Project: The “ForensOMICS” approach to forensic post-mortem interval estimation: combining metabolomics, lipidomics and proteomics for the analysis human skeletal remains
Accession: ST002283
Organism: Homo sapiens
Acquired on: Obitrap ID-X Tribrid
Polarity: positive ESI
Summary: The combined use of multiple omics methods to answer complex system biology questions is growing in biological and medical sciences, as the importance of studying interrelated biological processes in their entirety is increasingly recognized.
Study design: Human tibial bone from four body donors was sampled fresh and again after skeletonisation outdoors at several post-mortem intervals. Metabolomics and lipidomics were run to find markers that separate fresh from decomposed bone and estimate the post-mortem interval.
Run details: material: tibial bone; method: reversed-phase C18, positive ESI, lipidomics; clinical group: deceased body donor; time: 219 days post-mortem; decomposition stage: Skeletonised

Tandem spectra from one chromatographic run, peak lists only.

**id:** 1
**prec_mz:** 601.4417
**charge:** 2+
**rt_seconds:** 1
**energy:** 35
173.463 1000 | 133.086 478 | 173.455 320 | 741.473 210
177.113 152 | 603.413 139 | 612.076 133 | 416.259 131
184.193 122 | 149.416 115 | 178.938 111 | 187.900 106
164.921 93 | 158.983 91

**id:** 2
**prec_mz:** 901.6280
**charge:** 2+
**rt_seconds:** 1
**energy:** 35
173.458 1000 | 596.849 117 | 1737.512 110 | 651.159 109
370.441 108 | 297.974 106 | 168.038 100 | 218.671 92
216.187 92 | 195.673 90 | 187.757 88 | 219.003 80

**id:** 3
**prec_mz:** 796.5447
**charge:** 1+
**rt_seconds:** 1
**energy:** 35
796.544 1000 | 133.086 257 | 89.060 243 | 564.770 238
487.419 229 | 202.801 220 | 227.202 219 | 158.097 186
152.184 176 | 133.065 167 | 139.121 164 | 135.174 162
112.901 150 | 140.060 150

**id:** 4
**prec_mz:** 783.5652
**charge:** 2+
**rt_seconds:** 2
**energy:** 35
173.456 1000 | 173.466 492 | 485.488 166 | 1316.968 164
276.765 157 | 1315.841 152 | 542.296 148 | 226.026 144
748.868 139 | 483.454 138 | 274.405 135 | 285.904 132
404.098 126 | 286.256 124

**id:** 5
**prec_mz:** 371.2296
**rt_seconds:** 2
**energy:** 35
129.055 1000 | 101.060 992 | 111.044 752 | 138.129 714
107.045 685 | 184.205 617 | 68.913 605

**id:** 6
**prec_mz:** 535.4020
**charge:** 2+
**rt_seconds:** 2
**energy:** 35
173.461 1000 | 133.086 531 | 147.354 495 | 177.113 364
147.365 238 | 871.110 179 | 147.374 177 | 147.345 176
381.605 155 | 169.071 153 | 450.052 150 | 494.368 148
420.938 144 | 292.028 142

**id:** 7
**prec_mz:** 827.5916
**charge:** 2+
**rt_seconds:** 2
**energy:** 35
173.459 1000 | 827.581 133 | 487.818 89 | 1214.142 82
347.182 81 | 435.802 76 | 344.480 70 | 365.445 67
272.182 64 | 215.608 63 | 144.144 59 | 193.589 58
198.915 58 | 244.960 56

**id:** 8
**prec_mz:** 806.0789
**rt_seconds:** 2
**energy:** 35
89.060 1000 | 736.720 876 | 685.879 760 | 276.705 748
133.086 696 | 716.051 694 | 182.078 604 | 224.268 588
227.025 579 | 192.828 570 | 123.834 561 | 150.821 527
102.115 434 | 97.045 399

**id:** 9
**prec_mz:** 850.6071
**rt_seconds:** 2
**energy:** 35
817.460 1000 | 306.731 780 | 394.709 773 | 324.068 731
133.086 626 | 157.991 624 | 177.113 609 | 89.060 590
91.966 475 | 102.030 434

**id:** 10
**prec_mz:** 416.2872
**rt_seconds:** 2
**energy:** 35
380.835 1000 | 89.060 857 | 164.922 824 | 211.126 762
208.267 691 | 75.020 654 | 299.069 644

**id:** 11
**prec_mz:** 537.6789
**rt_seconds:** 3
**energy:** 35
89.060 1000 | 133.086 627 | 223.790 611 | 94.860 489
155.820 458

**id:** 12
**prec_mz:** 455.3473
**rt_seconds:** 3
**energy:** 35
133.087 1000 | 71.085 821 | 122.957 760 | 392.309 740
66.018 680 | 185.182 664

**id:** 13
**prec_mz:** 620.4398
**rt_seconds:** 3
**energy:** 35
620.443 1000 | 89.060 516 | 133.086 497 | 603.414 411
233.191 290 | 277.217 267 | 491.284 254 | 227.787 177
121.065 156 | 159.855 155 | 173.200 152 | 80.095 149

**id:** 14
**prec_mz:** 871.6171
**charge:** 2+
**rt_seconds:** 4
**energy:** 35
173.458 1000 | 1311.474 197 | 473.729 194 | 413.954 188
558.260 180 | 253.862 179 | 241.181 175 | 298.145 166
312.428 166 | 236.825 161 | 204.056 160 | 171.021 156
217.552 146 | 159.822 141

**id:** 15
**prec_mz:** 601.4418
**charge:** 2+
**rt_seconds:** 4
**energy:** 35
173.459 1000 | 133.086 278 | 177.112 184 | 821.541 98
517.041 87 | 829.169 82 | 880.580 81 | 332.318 80
351.359 79 | 834.431 79 | 531.890 78 | 494.605 77
300.829 77 | 290.212 76

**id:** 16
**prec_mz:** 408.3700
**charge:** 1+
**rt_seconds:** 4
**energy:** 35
195.123 1000 | 133.086 873 | 89.060 670 | 164.920 577
211.978 521 | 66.047 486 | 311.330 453

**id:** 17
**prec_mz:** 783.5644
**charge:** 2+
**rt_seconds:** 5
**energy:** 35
173.457 1000 | 173.467 223 | 1476.059 106 | 1290.269 100
1515.212 97 | 201.157 92 | 495.259 90 | 278.905 86
233.915 86 | 424.534 84 | 324.934 83 | 131.700 82
253.245 82 | 312.502 81

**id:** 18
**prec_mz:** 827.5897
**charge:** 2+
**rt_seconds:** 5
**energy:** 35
173.464 1000 | 173.455 615 | 447.511 278 | 1472.069 276
1609.095 254 | 867.079 231 | 1306.473 225 | 569.712 221
460.783 221 | 295.918 211 | 219.311 205 | 491.303 200
324.852 196 | 250.062 192

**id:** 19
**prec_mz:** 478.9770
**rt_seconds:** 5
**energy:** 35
87.044 1000 | 302.671 702 | 107.079 651 | 226.112 642
233.902 634 | 258.182 628

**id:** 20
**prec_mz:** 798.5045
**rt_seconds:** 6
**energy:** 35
275.178 1000 | 472.895 908 | 156.918 861 | 166.834 849
168.170 826 | 134.828 684

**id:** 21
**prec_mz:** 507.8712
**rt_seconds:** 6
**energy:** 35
173.464 1000 | 173.454 384 | 89.060 365 | 133.086 327
226.486 217 | 118.597 198 | 77.794 193 | 139.699 186
339.448 184 | 177.198 174 | 281.564 168 | 101.783 167

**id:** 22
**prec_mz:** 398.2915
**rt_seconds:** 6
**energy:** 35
134.066 1000 | 342.823 742 | 351.908 721 | 213.096 682

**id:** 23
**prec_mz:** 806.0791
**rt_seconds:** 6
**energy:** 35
89.060 1000 | 396.991 732 | 608.729 689 | 724.218 659
534.814 643 | 133.086 622 | 453.491 592 | 631.889 557
192.903 533 | 350.664 533 | 277.807 526 | 87.044 469
134.099 440 | 141.878 408

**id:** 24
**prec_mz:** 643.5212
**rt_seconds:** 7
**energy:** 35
89.060 1000 | 133.086 722 | 643.527 475 | 87.044 389
473.900 380 | 287.350 359 | 249.065 356

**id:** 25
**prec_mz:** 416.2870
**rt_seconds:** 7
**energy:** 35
133.086 1000 | 89.060 971 | 393.957 494 | 236.959 484
85.018 449 | 79.950 432 | 137.102 416

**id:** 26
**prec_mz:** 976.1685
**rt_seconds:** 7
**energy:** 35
936.187 1000 | 574.172 945 | 855.874 927 | 774.720 858
613.188 833 | 266.071 769 | 210.758 731 | 387.290 724
344.127 684 | 205.982 634 | 133.086 592 | 108.958 444

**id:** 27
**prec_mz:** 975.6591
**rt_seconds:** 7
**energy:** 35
351.669 1000 | 867.117 878 | 228.884 857 | 184.119 851
381.729 766 | 133.086 620 | 127.867 540 | 113.068 540

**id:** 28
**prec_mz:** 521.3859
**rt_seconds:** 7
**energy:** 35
435.816 1000 | 89.060 995 | 105.070 985 | 133.086 929
95.133 756 | 166.103 709 | 315.083 684

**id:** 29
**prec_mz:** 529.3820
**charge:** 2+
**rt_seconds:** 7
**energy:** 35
173.464 1000 | 147.356 537 | 173.454 339 | 147.366 313
147.376 259 | 766.744 228 | 147.386 224 | 133.086 221
147.346 213 | 811.276 212 | 711.925 202 | 270.775 190
818.236 185 | 240.276 183

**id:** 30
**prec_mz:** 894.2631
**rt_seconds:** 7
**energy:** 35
525.395 1000 | 321.907 998 | 658.684 970 | 496.261 933
308.094 826 | 343.312 783 | 166.057 752 | 106.993 660
128.172 624 | 100.906 582 | 114.858 568 | 93.068 486
95.097 440 | 95.101 427

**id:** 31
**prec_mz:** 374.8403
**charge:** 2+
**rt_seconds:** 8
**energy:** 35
173.464 1000 | 164.921 562 | 173.455 492 | 306.853 438
441.407 161 | 298.815 155 | 432.202 155 | 363.056 154
492.572 148 | 514.062 147 | 121.431 138 | 387.728 135
349.863 135 | 453.590 133

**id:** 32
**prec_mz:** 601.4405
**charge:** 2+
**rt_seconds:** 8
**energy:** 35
173.460 1000 | 133.086 182 | 177.112 79 | 164.921 69
718.557 65 | 662.451 64 | 626.863 64 | 603.413 63
664.930 61 | 407.755 60 | 263.000 60 | 676.812 57
221.140 55 | 219.144 52

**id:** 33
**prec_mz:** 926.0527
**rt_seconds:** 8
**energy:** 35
365.916 1000 | 310.388 978 | 505.431 880 | 297.357 849
258.767 833 | 265.854 813 | 194.766 772 | 159.818 747
128.860 653 | 118.051 550

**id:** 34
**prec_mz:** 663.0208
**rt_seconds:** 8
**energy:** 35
495.267 1000 | 439.204 827 | 551.329 576 | 327.080 497
607.392 487 | 530.857 343 | 304.233 337 | 130.048 333
158.165 326 | 371.416 326 | 242.195 325 | 285.809 315
478.757 312 | 192.090 302

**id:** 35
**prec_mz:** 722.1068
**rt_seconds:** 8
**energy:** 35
568.945 1000 | 342.880 850 | 554.304 824 | 96.979 704
101.090 690

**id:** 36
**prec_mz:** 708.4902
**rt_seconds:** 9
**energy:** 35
708.500 1000 | 495.271 807 | 663.460 718 | 439.208 518
551.334 453 | 607.397 450 | 383.145 328 | 89.060 314
133.087 238 | 691.468 210 | 277.220 191 | 690.891 147
382.236 141

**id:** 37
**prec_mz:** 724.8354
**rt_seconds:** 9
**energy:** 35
89.060 1000 | 133.087 667 | 87.045 487 | 177.114 341
221.141 311 | 91.939 303 | 199.127 283 | 97.102 253

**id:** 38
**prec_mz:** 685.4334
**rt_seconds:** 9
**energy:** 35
89.060 1000 | 222.924 689 | 308.743 610 | 438.496 560
222.948 536

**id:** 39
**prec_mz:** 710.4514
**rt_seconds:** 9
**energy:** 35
89.060 1000 | 133.087 626 | 221.141 436 | 125.090 300
402.671 293 | 347.929 291 | 394.731 277 | 88.097 266
228.177 244

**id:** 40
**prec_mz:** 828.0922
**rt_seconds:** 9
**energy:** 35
360.078 1000 | 232.992 982 | 133.086 971 | 340.758 907
261.919 835 | 89.060 667 | 94.856 519

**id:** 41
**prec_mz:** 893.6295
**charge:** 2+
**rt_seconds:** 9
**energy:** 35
173.459 1000 | 1144.420 156 | 652.815 153 | 1765.854 153
891.546 149 | 399.061 125 | 299.275 107

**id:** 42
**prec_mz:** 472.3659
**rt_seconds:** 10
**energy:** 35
173.460 1000 | 147.362 462 | 147.352 284 | 147.342 186
147.371 185 | 89.060 150 | 147.332 139 | 68.737 137
94.292 112 | 126.610 112 | 89.260 109 | 141.240 109

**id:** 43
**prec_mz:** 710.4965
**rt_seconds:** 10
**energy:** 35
89.060 1000 | 133.087 847 | 87.045 550 | 476.248 540
509.409 536 | 417.716 519 | 383.405 476 | 340.172 464
441.444 461 | 107.141 458 | 460.285 449 | 321.880 413

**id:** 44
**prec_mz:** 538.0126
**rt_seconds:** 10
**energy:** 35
133.086 1000 | 89.060 828 | 87.044 537 | 177.112 476
491.992 313 | 273.286 310 | 149.832 302 | 253.939 296
92.122 275 | 302.110 271 | 72.063 259

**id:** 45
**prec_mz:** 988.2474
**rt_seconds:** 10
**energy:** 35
833.202 1000 | 297.886 913 | 465.805 859 | 883.887 797
165.831 777 | 222.032 660 | 117.111 599 | 129.006 542
131.968 532

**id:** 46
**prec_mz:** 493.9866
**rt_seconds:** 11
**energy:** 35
133.086 1000 | 89.060 842 | 480.572 619 | 227.249 601
171.060 541 | 342.092 507 | 278.036 498

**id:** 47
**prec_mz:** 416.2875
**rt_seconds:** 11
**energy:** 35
133.086 1000 | 371.228 791 | 158.127 600 | 271.230 573
166.030 572 | 402.286 561 | 105.892 554 | 113.966 533
79.927 529 | 91.088 512 | 303.861 494

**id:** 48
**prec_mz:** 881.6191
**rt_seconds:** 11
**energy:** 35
881.615 1000 | 277.167 393 | 532.869 341 | 225.218 330
559.745 329 | 98.997 197

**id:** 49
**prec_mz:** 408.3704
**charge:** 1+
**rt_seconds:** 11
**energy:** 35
195.123 1000 | 89.060 773 | 196.127 723 | 225.103 344
332.817 338 | 142.084 311 | 133.086 310 | 172.909 303
399.090 299 | 241.217 288

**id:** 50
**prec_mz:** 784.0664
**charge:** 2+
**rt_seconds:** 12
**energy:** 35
173.465 1000 | 173.455 729 | 133.086 240 | 515.925 182
903.924 181 | 967.996 170 | 378.554 160 | 605.551 159
799.870 158 | 439.499 153 | 164.065 152 | 211.225 135
144.738 119 | 134.273 109

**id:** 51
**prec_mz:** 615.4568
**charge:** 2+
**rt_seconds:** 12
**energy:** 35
173.463 1000 | 173.453 199 | 133.086 108 | 579.465 85
617.416 82 | 825.257 73 | 900.033 69 | 264.524 68
117.091 67 | 349.637 67 | 221.608 66 | 209.789 58
133.332 55 | 116.917 41

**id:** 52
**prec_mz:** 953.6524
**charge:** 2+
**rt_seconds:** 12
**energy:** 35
173.461 1000 | 503.671 191 | 734.844 159 | 1273.958 158
713.755 154 | 1578.064 147 | 1101.915 145 | 806.876 141
302.621 141 | 338.633 137 | 938.428 135 | 369.878 134
832.084 129 | 393.639 124

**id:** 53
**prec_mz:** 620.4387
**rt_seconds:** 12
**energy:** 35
620.444 1000 | 603.412 520 | 89.060 491 | 133.086 369
277.217 308 | 233.190 271 | 370.726 185 | 271.324 179
121.118 162 | 391.727 159 | 385.106 142 | 177.128 138
265.166 137 | 194.969 136

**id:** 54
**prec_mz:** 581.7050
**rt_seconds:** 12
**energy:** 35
89.060 1000 | 133.086 915 | 372.193 513 | 367.332 507
221.139 491 | 467.006 469 | 400.735 462 | 248.988 430

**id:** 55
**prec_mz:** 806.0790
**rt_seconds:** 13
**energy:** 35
89.060 1000 | 509.492 842 | 648.349 688 | 470.444 651
421.313 649 | 494.840 644 | 133.086 606 | 184.212 585
261.894 554 | 174.997 553 | 202.082 547 | 161.930 537
168.139 499 | 130.971 473

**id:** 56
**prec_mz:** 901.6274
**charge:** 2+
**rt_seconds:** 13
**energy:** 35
173.460 1000 | 601.750 99 | 1490.912 96 | 823.117 90
404.828 90 | 698.362 85 | 1039.112 82 | 265.604 79
305.021 77 | 235.393 74 | 221.943 73 | 166.634 72
197.955 70 | 199.206 70

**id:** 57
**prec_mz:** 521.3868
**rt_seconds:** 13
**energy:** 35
89.060 1000 | 477.317 621 | 133.086 574 | 165.908 526
280.977 505 | 350.978 481

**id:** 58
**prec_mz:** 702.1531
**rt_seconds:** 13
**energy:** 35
89.060 1000 | 133.087 934 | 685.516 372 | 177.114 354
503.312 286 | 85.102 221 | 227.203 186 | 221.139 138
639.326 86 | 265.166 82 | 87.045 75 | 297.990 69
598.894 68 | 498.100 67

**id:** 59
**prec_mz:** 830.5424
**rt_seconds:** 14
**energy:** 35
352.252 1000 | 715.590 896 | 774.629 893 | 311.294 796
508.570 766 | 220.843 727 | 221.943 694 | 259.258 633
157.971 624 | 150.115 562 | 113.075 486 | 104.899 484
104.945 427 | 98.029 389

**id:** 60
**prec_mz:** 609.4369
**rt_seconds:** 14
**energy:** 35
89.060 1000 | 429.367 734 | 199.139 674 | 98.973 610
549.134 562 | 212.012 556 | 99.963 542 | 465.374 540
548.059 529

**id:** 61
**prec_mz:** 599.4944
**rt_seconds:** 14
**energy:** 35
89.060 1000 | 599.494 778 | 133.086 721 | 177.112 442
87.044 365 | 246.260 318 | 426.962 296 | 87.997 295
88.968 295 | 258.075 289 | 333.272 272 | 95.923 272
89.909 260

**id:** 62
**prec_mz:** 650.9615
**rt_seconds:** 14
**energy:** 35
89.060 1000 | 133.086 654 | 87.044 453 | 600.951 396
177.112 368 | 600.893 363 | 304.366 344 | 605.171 330
134.863 324 | 110.929 305 | 170.218 288 | 268.715 273
122.134 263

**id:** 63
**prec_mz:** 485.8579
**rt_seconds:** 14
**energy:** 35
89.060 1000 | 133.086 838 | 71.086 818 | 133.001 562
293.255 540 | 132.924 489 | 419.324 483

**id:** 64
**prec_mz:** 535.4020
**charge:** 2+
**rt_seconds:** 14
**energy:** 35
173.457 1000 | 133.086 578 | 173.466 297 | 177.112 286
1046.581 143 | 1039.125 142 | 827.505 140 | 734.448 137
1047.117 137 | 863.004 135 | 296.170 134 | 552.230 134
950.364 131 | 969.581 131

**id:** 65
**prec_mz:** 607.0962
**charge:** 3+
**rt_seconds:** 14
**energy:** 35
173.463 1000 | 173.454 310 | 591.358 200 | 1325.480 164
1325.654 162 | 415.309 152 | 1333.807 150 | 895.660 148
1667.209 144 | 385.285 140 | 1541.355 135 | 435.783 129
495.399 126 | 223.538 123

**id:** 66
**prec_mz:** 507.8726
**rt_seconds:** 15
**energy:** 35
89.060 1000 | 133.086 709 | 278.085 538 | 177.113 538
261.196 465 | 388.067 447 | 248.239 442 | 458.499 427
308.999 426 | 131.963 412 | 377.209 411 | 347.812 408
248.771 390 | 271.908 377

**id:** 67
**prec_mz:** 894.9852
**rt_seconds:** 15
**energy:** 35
410.296 1000 | 371.029 950 | 537.423 895 | 257.823 813
181.229 753 | 133.867 622 | 115.010 536 | 96.080 422

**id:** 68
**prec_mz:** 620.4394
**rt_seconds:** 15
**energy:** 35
620.443 1000 | 603.412 239 | 89.060 232 | 233.191 176
277.217 175 | 133.086 130 | 290.205 105 | 525.763 88
139.021 80 | 484.413 78 | 343.286 76 | 95.971 76
182.077 72

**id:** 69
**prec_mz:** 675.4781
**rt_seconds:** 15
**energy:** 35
133.086 1000 | 89.060 761 | 385.690 493 | 290.010 490
87.044 450 | 590.234 445 | 281.065 442 | 352.996 439
576.907 433 | 161.170 427 | 317.848 420 | 468.892 402
609.303 397 | 186.212 387

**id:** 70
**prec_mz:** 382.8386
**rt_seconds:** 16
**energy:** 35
164.921 1000 | 284.870 146 | 115.076 78 | 75.017 64
134.876 62

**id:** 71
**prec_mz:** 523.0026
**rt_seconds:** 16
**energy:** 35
133.086 1000 | 89.060 716 | 73.028 525 | 451.296 496
78.921 483 | 351.975 462 | 225.258 436 | 135.931 432
87.097 429 | 278.021 427

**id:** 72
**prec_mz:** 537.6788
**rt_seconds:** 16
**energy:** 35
89.060 1000 | 133.086 820 | 74.029 537 | 425.974 519
295.064 504 | 250.165 500 | 181.882 494 | 384.315 480
267.271 471 | 438.842 456 | 318.928 447 | 312.786 441
177.113 435

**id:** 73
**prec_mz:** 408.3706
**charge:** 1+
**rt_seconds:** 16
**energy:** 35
89.060 1000 | 195.123 886 | 196.126 453 | 364.079 450
258.778 403 | 258.849 363

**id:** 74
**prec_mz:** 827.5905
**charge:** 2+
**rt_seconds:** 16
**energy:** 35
173.463 1000 | 173.454 219 | 1508.207 120 | 1105.183 102
1308.956 100 | 236.183 94 | 802.110 87 | 196.554 84
306.096 82 | 163.895 74 | 188.431 73 | 174.584 71
172.961 70 | 138.601 67

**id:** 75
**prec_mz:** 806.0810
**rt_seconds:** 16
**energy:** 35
133.086 1000 | 177.112 693 | 773.648 500 | 619.656 481
195.174 466 | 365.262 449 | 336.010 447 | 207.934 436
132.093 429 | 194.973 411 | 89.060 396 | 144.053 380
124.069 345

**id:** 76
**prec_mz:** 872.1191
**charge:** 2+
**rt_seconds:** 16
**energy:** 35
173.461 1000 | 147.355 380 | 147.364 272 | 1402.069 158
917.456 157 | 147.383 150 | 1538.655 149 | 1566.758 149
630.420 140 | 147.345 139 | 485.773 139 | 1026.247 137
292.353 129 | 835.689 128

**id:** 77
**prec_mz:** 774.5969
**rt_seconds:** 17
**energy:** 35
774.588 1000 | 133.086 717 | 255.080 459 | 253.237 422
616.742 391 | 641.949 389 | 89.060 387 | 103.982 258

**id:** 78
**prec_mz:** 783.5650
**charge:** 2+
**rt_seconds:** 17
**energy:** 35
173.456 1000 | 173.466 624 | 1096.458 293 | 335.827 286
265.945 276 | 133.086 275 | 829.047 273 | 211.908 253
345.571 252 | 262.950 234 | 254.712 234 | 203.444 229
174.738 223 | 171.108 212

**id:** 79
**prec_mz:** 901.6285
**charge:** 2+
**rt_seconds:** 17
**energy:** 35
173.461 1000 | 147.354 376 | 147.364 253 | 147.374 193
903.591 192 | 147.344 183 | 1008.251 171 | 596.961 151
494.480 147 | 233.606 139 | 147.336 132 | 589.381 131
237.164 126 | 259.498 122

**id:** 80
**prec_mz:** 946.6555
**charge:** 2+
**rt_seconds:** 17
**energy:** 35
173.458 1000 | 173.467 209 | 699.345 108 | 1232.126 104
423.396 99 | 441.317 97 | 481.667 95 | 429.589 94
219.810 91 | 332.877 91 | 216.114 88 | 194.598 79
179.733 73

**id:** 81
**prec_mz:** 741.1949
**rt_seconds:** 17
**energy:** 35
568.930 1000 | 699.121 957 | 291.001 947 | 378.775 934
282.206 875 | 122.092 706 | 127.830 574 | 140.004 561
87.945 406

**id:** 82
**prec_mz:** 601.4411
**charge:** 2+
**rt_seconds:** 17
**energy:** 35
173.456 1000 | 173.466 535 | 133.086 303 | 822.140 155
1086.791 153 | 441.490 151 | 555.108 149 | 177.112 134
355.666 132 | 295.413 131 | 252.812 127 | 130.330 117
253.570 115 | 161.239 111

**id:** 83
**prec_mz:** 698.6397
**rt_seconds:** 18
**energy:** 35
89.060 1000 | 408.016 799 | 517.285 797 | 311.299 787
268.978 753 | 370.092 729

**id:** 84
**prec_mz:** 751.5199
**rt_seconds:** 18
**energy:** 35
751.519 1000 | 308.273 215 | 525.280 186 | 720.583 183
430.086 177 | 461.956 163 | 243.996 150 | 141.864 127
118.834 108 | 99.852 94

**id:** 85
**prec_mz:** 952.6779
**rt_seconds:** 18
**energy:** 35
367.807 1000 | 293.857 901 | 279.145 818 | 151.906 812
253.299 780 | 348.363 741 | 143.126 581

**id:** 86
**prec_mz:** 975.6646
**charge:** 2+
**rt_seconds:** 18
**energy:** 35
173.463 1000 | 1225.241 179 | 548.341 165 | 373.538 163
615.821 163 | 476.722 156 | 308.980 155 | 588.197 154
384.320 151 | 416.505 149

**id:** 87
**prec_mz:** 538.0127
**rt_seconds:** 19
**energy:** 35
89.060 1000 | 133.086 806 | 509.905 654 | 158.129 575
265.280 509 | 476.314 505 | 287.066 483 | 135.136 465
376.400 424

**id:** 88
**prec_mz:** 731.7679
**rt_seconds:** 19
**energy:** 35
89.060 1000 | 133.087 550 | 177.114 419 | 223.255 412
118.852 387 | 630.483 373 | 366.150 369 | 171.870 356

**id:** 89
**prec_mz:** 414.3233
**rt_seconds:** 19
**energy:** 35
271.155 1000 | 164.921 951 | 121.065 913 | 226.222 795
254.280 665 | 256.718 663 | 125.163 638 | 84.955 619
121.161 600

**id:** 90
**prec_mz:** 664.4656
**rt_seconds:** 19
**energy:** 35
664.468 1000 | 608.396 315 | 647.437 281 | 496.271 245
277.216 231 | 133.087 226 | 89.060 183 | 384.147 145
440.209 132 | 556.105 129 | 108.044 123 | 466.395 120
118.872 117 | 148.958 117

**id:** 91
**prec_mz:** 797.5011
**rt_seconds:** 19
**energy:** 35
89.060 1000 | 156.803 983 | 133.086 975 | 401.175 970
125.886 740 | 105.037 656 | 110.030 599
